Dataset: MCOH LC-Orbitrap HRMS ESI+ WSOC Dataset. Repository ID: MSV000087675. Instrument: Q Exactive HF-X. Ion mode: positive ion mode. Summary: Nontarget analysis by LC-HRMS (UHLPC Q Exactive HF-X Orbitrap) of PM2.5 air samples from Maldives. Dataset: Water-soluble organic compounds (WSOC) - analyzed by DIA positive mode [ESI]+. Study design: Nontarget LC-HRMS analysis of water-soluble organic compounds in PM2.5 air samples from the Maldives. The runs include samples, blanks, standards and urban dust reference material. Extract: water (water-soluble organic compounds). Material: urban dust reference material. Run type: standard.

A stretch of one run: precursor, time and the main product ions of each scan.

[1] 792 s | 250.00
[65.039,47] [77.041,41] [79.059,42] [91.059,100] [95.053,31] [105.071,32] [115.054,96] [128.062,53] [152.062,50] [165.070,46]

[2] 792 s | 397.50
[55.055,14] [59.061,100] [67.054,14] [79.059,17] [91.059,31] [105.071,14] [115.054,15] [128.062,20] [187.075,90] [315.159,17]

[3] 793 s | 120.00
[51.023,27] [55.054,34] [65.039,42] [67.054,46] [79.059,54] [81.077,38] [91.059,100] [98.987,73] [105.071,39] [117.070,32]

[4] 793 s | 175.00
[51.023,42] [63.023,39] [65.039,74] [77.041,44] [79.059,38] [89.045,50] [91.059,100] [105.071,53] [115.054,93] [128.062,39]

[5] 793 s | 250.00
[53.039,31] [65.039,47] [77.041,39] [79.059,41] [91.059,99] [105.071,32] [115.054,100] [128.062,56] [152.062,51] [165.070,44]

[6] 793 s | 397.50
[59.061,100] [67.054,15] [79.059,20] [81.077,15] [91.059,31] [105.071,14] [115.054,16] [128.062,18] [187.075,74] [315.159,15]

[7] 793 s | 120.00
[55.055,34] [65.039,41] [67.054,44] [79.059,50] [81.077,37] [91.059,100] [95.053,28] [98.987,78] [105.071,38] [117.070,34]

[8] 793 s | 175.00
[51.023,45] [63.023,36] [65.039,74] [77.041,45] [89.045,53] [91.059,100] [105.071,49] [115.054,94] [119.085,36] [128.062,38]

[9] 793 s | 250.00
[53.039,32] [65.039,45] [77.041,40] [79.059,43] [91.059,100] [105.071,33] [115.054,99] [128.062,53] [152.062,51] [165.070,41]

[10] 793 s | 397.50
[55.055,13] [59.061,100] [67.054,13] [79.059,17] [81.077,13] [91.059,29] [105.071,13] [115.054,14] [128.062,14] [187.075,56]

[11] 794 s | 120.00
[51.023,33] [55.055,37] [65.039,45] [67.054,47] [79.059,55] [81.077,38] [91.059,100] [98.987,92] [105.071,37] [117.070,36]

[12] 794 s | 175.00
[51.023,37] [65.039,74] [77.041,41] [79.059,39] [89.045,49] [91.059,100] [95.053,38] [105.071,51] [115.054,92] [128.062,38]
